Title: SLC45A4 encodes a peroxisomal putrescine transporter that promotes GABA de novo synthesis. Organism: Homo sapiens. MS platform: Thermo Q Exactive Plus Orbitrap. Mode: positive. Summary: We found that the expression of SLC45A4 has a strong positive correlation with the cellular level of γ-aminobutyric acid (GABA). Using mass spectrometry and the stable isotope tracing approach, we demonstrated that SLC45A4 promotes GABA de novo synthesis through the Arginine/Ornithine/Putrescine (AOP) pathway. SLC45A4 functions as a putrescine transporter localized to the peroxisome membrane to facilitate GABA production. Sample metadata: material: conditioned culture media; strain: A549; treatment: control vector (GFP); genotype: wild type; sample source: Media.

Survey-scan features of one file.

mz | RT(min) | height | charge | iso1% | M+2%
305.158 | 5.42 | 5.5e4 | - | - | -
318.264 | 5.42 | 5.4e4 | - | - | -
247.004 | 5.42 | 4.8e4 | - | - | -
242.053 | 5.42 | 4.6e4 | - | - | -
183.113 | 5.42 | 4.0e4 | - | - | -
460.276 | 5.42 | 3.7e4 | - | - | -
256.024 | 5.43 | 5.2e4 | - | - | -
537.878 | 5.43 | 5.1e4 | - | - | -
119.086 | 5.43 | 4.6e4 | - | - | -
289.126 | 5.43 | 4.0e4 | - | - | -
183.062 | 5.43 | 6.2e4 | - | - | -
121.040 | 5.43 | 5.2e4 | - | - | -
76.076 | 5.43 | 4.8e4 | - | - | -
158.013 | 5.44 | 7.1e4 | - | - | -
186.995 | 5.44 | 5.9e4 | - | - | -
234.170 | 5.44 | 5.4e4 | - | - | -
202.994 | 5.45 | 1.1e5 | - | - | -
166.055 | 5.45 | 5.1e4 | - | - | -
267.144 | 5.45 | 4.4e4 | - | - | -
155.076 | 5.45 | 3.8e4 | - | - | -
225.072 | 5.46 | 1.2e5 | - | - | -
206.078 | 5.46 | 9.5e4 | - | - | -
275.110 | 5.46 | 8.0e4 | - | - | -
185.021 | 5.46 | 6.8e4 | - | - | -
309.217 | 5.46 | 6.4e4 | - | - | -
124.024 | 5.46 | 5.3e4 | - | - | -
392.288 | 5.46 | 4.1e4 | - | - | -
93.022 | 5.47 | 3.9e4 | - | - | -
162.050 | 5.47 | 3.7e4 | - | - | -
160.097 | 5.48 | 1.1e5 | - | - | -
119.084 | 5.48 | 4.3e4 | - | - | -
210.019 | 5.51 | 4.6e4 | - | - | -
120.091 | 5.51 | 4.5e4 | - | - | -
416.249 | 5.52 | 6.1e4 | - | - | -
162.907 | 5.53 | 1.5e5 | - | - | -
386.239 | 5.53 | 3.9e4 | - | - | -
250.995 | 5.53 | 5.1e4 | - | - | -
227.991 | 5.54 | 3.7e4 | - | - | -
159.113 | 5.54 | 4.5e4 | - | - | -
208.118 | 5.54 | 3.8e4 | - | - | -
201.026 | 5.55 | 3.9e4 | - | - | -
169.986 | 5.56 | 1.3e5 | - | - | -
148.004 | 5.56 | 7.5e4 | - | - | -
335.181 | 5.56 | 6.0e4 | - | - | -
111.017 | 5.57 | 5.0e4 | - | - | -
278.132 | 5.58 | 4.0e4 | - | - | -
104.071 | 5.59 | 1.6e5 | - | - | -
203.934 | 5.60 | 4.4e4 | - | - | -
186.062 | 5.62 | 1.5e5 | - | - | -
203.092 | 5.62 | 4.1e4 | - | - | -
144.040 | 5.62 | 1.2e5 | - | - | -
184.046 | 5.62 | 1.1e5 | - | - | -
420.279 | 5.62 | 9.0e4 | - | - | -
253.128 | 5.64 | 5.6e4 | - | - | -
233.100 | 5.64 | 4.3e4 | - | - | -
163.109 | 5.64 | 6.4e4 | - | - | -
174.014 | 5.65 | 1.3e5 | - | - | -
401.207 | 5.65 | 1.2e5 | - | - | -
269.045 | 5.65 | 6.1e4 | - | - | -
119.086 | 5.65 | 4.5e4 | - | - | -
406.280 | 5.65 | 4.1e4 | - | - | -
265.177 | 5.65 | 1.4e5 | - | - | -
130.061 | 5.65 | 4.5e4 | - | - | -
303.056 | 5.65 | 3.9e4 | - | - | -
197.968 | 5.68 | 1.7e5 | - | - | -
178.881 | 5.68 | 8.2e4 | - | - | -
123.941 | 5.68 | 6.2e4 | - | - | -
269.979 | 5.68 | 5.9e4 | - | - | -
188.092 | 5.68 | 3.9e4 | - | - | -
198.952 | 5.68 | 6.4e4 | - | - | -
189.988 | 5.69 | 1.1e5 | - | - | -
335.106 | 5.69 | 1.6e5 | - | - | -
119.085 | 5.69 | 5.0e4 | - | - | -
130.050 | 5.69 | 4.5e4 | - | - | -
149.956 | 5.70 | 1.0e5 | - | - | -
121.088 | 5.70 | 7.1e4 | - | - | -
144.928 | 5.71 | 1.6e5 | - | - | -
227.944 | 5.71 | 5.9e4 | - | - | -
117.068 | 5.71 | 5.1e4 | - | - | -
267.108 | 5.71 | 1.3e5 | - | - | -
119.085 | 5.71 | 3.8e4 | - | - | -
174.128 | 5.71 | 3.7e4 | - | - | -
144.048 | 5.73 | 1.3e5 | - | - | -
122.965 | 5.73 | 6.9e4 | - | - | -
353.079 | 5.73 | 1.6e5 | - | - | -
202.969 | 5.73 | 9.9e4 | - | - | -
191.982 | 5.74 | 1.5e5 | - | - | -
289.141 | 5.74 | 9.8e4 | - | - | -
278.953 | 5.74 | 6.3e4 | - | - | -
319.115 | 5.74 | 5.1e4 | - | - | -
122.946 | 5.74 | 4.1e4 | - | - | -
315.084 | 5.74 | 1.6e5 | - | - | -
291.084 | 5.74 | 1.3e5 | - | - | -
277.084 | 5.74 | 1.0e5 | - | - | -
176.008 | 5.74 | 8.2e4 | - | - | -
243.918 | 5.74 | 7.7e4 | - | - | -
220.941 | 5.74 | 5.2e4 | - | - | -
377.208 | 5.74 | 4.2e4 | - | - | -
635.856 | 5.74 | 4.1e4 | - | - | -
393.152 | 5.74 | 3.7e4 | - | - | -
237.979 | 5.75 | 1.8e5 | - | - | -
294.929 | 5.75 | 1.4e5 | - | - | -
162.900 | 5.75 | 1.1e5 | - | - | -
236.915 | 5.75 | 9.9e4 | - | - | -
191.051 | 5.75 | 5.5e4 | - | - | -
453.210 | 5.75 | 4.7e4 | - | - | -
296.928 | 5.75 | 4.7e4 | - | - | -
276.832 | 5.75 | 4.5e4 | - | - | -
117.068 | 5.75 | 4.2e4 | - | - | -
139.915 | 5.76 | 1.5e5 | - | - | -
240.882 | 5.76 | 1.0e5 | - | - | -
138.919 | 5.76 | 9.1e4 | - | - | -
349.126 | 5.76 | 5.7e4 | - | - | -
203.886 | 5.76 | 6.5e4 | - | - | -
232.842 | 5.76 | 5.2e4 | - | - | -
224.908 | 5.76 | 5.1e4 | - | - | -
81.988 | 5.76 | 4.8e4 | - | - | -
275.089 | 5.76 | 4.2e4 | - | - | -
258.878 | 5.76 | 4.1e4 | - | - | -
195.881 | 5.76 | 3.7e4 | - | - | -
122.925 | 5.77 | 1.6e5 | - | - | -
202.926 | 5.77 | 1.2e5 | - | - | -
255.063 | 5.77 | 8.3e4 | - | - | -
114.893 | 5.77 | 5.0e4 | - | - | -
196.952 | 5.77 | 1.5e5 | - | - | -
365.157 | 5.77 | 1.4e5 | - | - | -
214.926 | 5.77 | 7.3e4 | - | - | -
232.811 | 5.77 | 5.0e4 | - | - | -
108.081 | 5.77 | 3.9e4 | - | - | -
298.814 | 5.77 | 3.9e4 | - | - | -
251.897 | 5.77 | 3.7e4 | - | - | -
216.868 | 5.78 | 6.8e4 | - | - | -
257.090 | 5.78 | 5.3e4 | - | - | -
293.100 | 5.78 | 5.2e4 | - | - | -
190.056 | 5.78 | 5.1e4 | - | - | -
148.172 | 5.78 | 5.0e4 | - | - | -
312.902 | 5.78 | 4.7e4 | - | - | -
301.116 | 5.78 | 4.6e4 | - | - | -
146.109 | 5.78 | 3.9e4 | - | - | -
112.896 | 5.78 | 1.6e5 | - | - | -
235.077 | 5.78 | 5.8e4 | - | - | -
187.037 | 5.78 | 5.4e4 | - | - | -
300.964 | 5.78 | 4.6e4 | - | - | -
204.220 | 5.78 | 4.4e4 | - | - | -
194.855 | 5.79 | 1.5e5 | - | - | -
247.058 | 5.79 | 1.2e5 | - | - | -
234.082 | 5.79 | 8.5e4 | - | - | -
409.271 | 5.79 | 5.4e4 | - | - | -
382.113 | 5.79 | 4.7e4 | - | - | -
205.047 | 5.79 | 4.2e4 | - | - | -
187.912 | 5.79 | 4.0e4 | - | - | -
261.974 | 5.79 | 3.9e4 | - | - | -
289.068 | 5.79 | 3.9e4 | - | - | -
249.073 | 5.80 | 9.4e4 | - | - | -
401.175 | 5.80 | 8.1e4 | - | - | -
285.953 | 5.80 | 5.3e4 | - | - | -
278.955 | 5.80 | 4.4e4 | - | - | -
119.086 | 5.80 | 4.3e4 | - | - | -
333.182 | 5.80 | 4.1e4 | - | - | -
167.929 | 5.80 | 4.1e4 | - | - | -
193.012 | 5.81 | 9.4e4 | - | - | -
305.100 | 5.81 | 9.4e4 | - | - | -
100.087 | 5.81 | 8.2e4 | - | - | -
409.184 | 5.81 | 8.0e4 | - | - | -
258.074 | 5.81 | 5.5e4 | - | - | -
379.137 | 5.81 | 5.0e4 | - | - | -
279.102 | 5.81 | 5.0e4 | - | - | -
161.165 | 5.81 | 4.7e4 | - | - | -
96.056 | 5.81 | 4.5e4 | - | - | -
316.995 | 5.81 | 4.0e4 | - | - | -
193.996 | 5.82 | 5.3e4 | - | - | -
158.096 | 5.82 | 4.9e4 | - | - | -
241.045 | 5.82 | 3.9e4 | - | - | -
215.940 | 5.82 | 3.7e4 | - | - | -
221.007 | 5.83 | 8.4e4 | - | - | -
196.023 | 5.84 | 1.1e5 | - | - | -
75.100 | 5.84 | 8.0e4 | - | - | -
337.000 | 5.84 | 4.3e4 | - | - | -
202.144 | 5.84 | 3.9e4 | - | - | -
252.171 | 5.85 | 1.1e5 | - | - | -
578.905 | 5.85 | 5.6e4 | - | - | -
236.018 | 5.85 | 4.8e4 | - | - | -
296.100 | 5.85 | 4.2e4 | - | - | -
78.119 | 5.86 | 6.7e4 | - | - | -
242.029 | 5.86 | 6.1e4 | - | - | -
218.034 | 5.86 | 5.4e4 | - | - | -
180.095 | 5.86 | 4.9e4 | - | - | -
267.180 | 5.86 | 4.3e4 | - | - | -
174.128 | 5.86 | 3.9e4 | - | - | -
126.991 | 5.86 | 9.6e4 | - | - | -
375.099 | 5.86 | 6.6e4 | - | - | -
135.176 | 5.87 | 1.3e5 | - | - | -
248.170 | 5.87 | 1.1e5 | - | - | -
591.073 | 5.87 | 8.9e4 | - | - | -
206.129 | 5.87 | 5.7e4 | - | - | -
201.073 | 5.87 | 5.7e4 | - | - | -
575.099 | 5.87 | 1.7e5 | - | - | -
221.140 | 5.87 | 1.3e5 | - | - | -
158.165 | 5.87 | 1.2e5 | - | - | -
348.157 | 5.87 | 8.7e4 | - | - | -
